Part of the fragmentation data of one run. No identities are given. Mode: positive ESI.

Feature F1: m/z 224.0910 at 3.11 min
# m/z (Th), abundance
119.0524, 20
125.0371, 21
152.0516, 113
153.0418, 89
169.0758, 20
170.0643, 40
171.0557, 23
178.0319, 22
178.9879, 23
179.0603, 999
180.0632, 86
181.0712, 23
197.0731, 104
207.0565, 410
208.0622, 54

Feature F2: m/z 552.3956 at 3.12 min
# m/z (Th), abundance
86.0961, 48
88.0408, 39
169.0786, 54
183.0907, 44
183.1507, 341
184.1531, 96
199.1420, 44
211.1426, 272
229.1540, 999
230.1641, 78
231.1600, 44
239.1158, 41
244.1291, 59
245.1061, 50
246.0550, 52
261.1471, 41
278.2172, 61
322.9188, 59
324.2235, 174
333.0538, 46
369.0365, 54
415.1866, 54
421.2822, 52
423.2780, 48
439.3077, 44
439.6551, 96
440.2835, 44
451.2918, 39

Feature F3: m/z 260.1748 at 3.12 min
# m/z (Th), abundance
136.0755, 176
144.0452, 169
146.0592, 270
147.0546, 223
159.0711, 742
162.0594, 263
163.0580, 148
172.0728, 121
175.0636, 999
176.0660, 412
177.0608, 250
185.0797, 176
188.0686, 310
189.0813, 250
192.0642, 182
198.0731, 209
199.0970, 135
201.0715, 162
210.0173, 196
215.0911, 142
228.1367, 148

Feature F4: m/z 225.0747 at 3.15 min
# m/z (Th), abundance
128.0555, 25
130.0394, 45
152.0522, 87
153.0465, 63
167.9777, 21
170.0659, 49
178.0278, 26
179.0603, 999
180.0595, 266
197.0718, 50
198.0637, 25
206.0820, 26
207.0551, 321
208.0602, 106

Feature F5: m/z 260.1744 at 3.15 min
# m/z (Th), abundance
105.0458, 135
130.0612, 125
146.8225, 158
147.0698, 418
148.0686, 153
158.0585, 153
159.0685, 358
160.0740, 135
162.0500, 158
172.0667, 167
173.0798, 158
174.0539, 125
175.0618, 999
176.0711, 218
188.0665, 195
189.0721, 111
190.1719, 93
198.0932, 111
200.0872, 144
202.0847, 135
229.0710, 102
258.1909, 98

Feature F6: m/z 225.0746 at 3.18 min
# m/z (Th), abundance
120.0456, 27
129.0455, 28
130.0428, 22
152.0521, 61
153.0439, 55
154.0572, 27
170.0604, 31
171.0565, 102
177.0396, 30
178.0241, 62
179.0614, 999
180.0647, 189
181.0692, 29
183.0731, 23
197.0755, 100
207.0576, 259
212.1004, 25

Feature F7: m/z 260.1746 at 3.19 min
# m/z (Th), abundance
131.0663, 215
145.0516, 264
146.0590, 165
147.0597, 528
156.0695, 132
159.0663, 982
160.0682, 223
162.0500, 215
170.0493, 206
175.0646, 999
176.0681, 694
184.0749, 206
186.0877, 470
187.0618, 182
188.0670, 487
189.0754, 140
198.1115, 206
218.0831, 198
242.1575, 206
243.1596, 372
258.1572, 165

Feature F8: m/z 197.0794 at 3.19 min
# m/z (Th), abundance
77.0389, 136
95.0587, 142
114.0499, 136
130.0467, 119
155.0757, 187
156.9626, 136
167.0620, 125
168.0648, 170
169.0766, 999
170.0768, 238
179.0624, 182
183.0559, 182
195.1057, 125

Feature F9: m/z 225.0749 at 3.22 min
# m/z (Th), abundance
151.0388, 23
152.0502, 115
153.0495, 44
170.0638, 43
178.0327, 73
179.0595, 999
180.0678, 192
197.0698, 84
198.0788, 24
207.0582, 392
208.0573, 247

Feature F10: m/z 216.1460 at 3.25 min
# m/z (Th), abundance
81.0452, 129
92.0629, 184
158.0592, 156
159.0674, 999
160.0710, 267
172.0675, 143

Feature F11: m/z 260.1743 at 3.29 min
# m/z (Th), abundance
110.0697, 155
130.0690, 271
133.0473, 194
146.0903, 108
147.0722, 332
158.0587, 362
159.0684, 301
160.0608, 116
161.0461, 103
162.0506, 387
172.0841, 245
173.0806, 103
174.0517, 159
175.0623, 999
176.0666, 185
177.1351, 168
184.0756, 319
186.0894, 362
187.0974, 129
188.0679, 512
200.1034, 103
201.0719, 86
202.0130, 172
217.0497, 125
242.1517, 86
258.1561, 65

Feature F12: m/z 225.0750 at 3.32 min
# m/z (Th), abundance
152.0462, 62
153.0441, 72
171.0523, 24
179.0599, 999
180.0623, 109
197.0696, 73
207.0559, 262
208.0579, 52

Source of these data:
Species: Pseudomonas aeruginosa
Acquired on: microTOF LC
Preparation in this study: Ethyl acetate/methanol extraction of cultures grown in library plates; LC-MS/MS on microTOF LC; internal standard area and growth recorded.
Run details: strain: PA14; genotype: transposon insertion mutant from library; extract: ethyl acetate/methanol
Study: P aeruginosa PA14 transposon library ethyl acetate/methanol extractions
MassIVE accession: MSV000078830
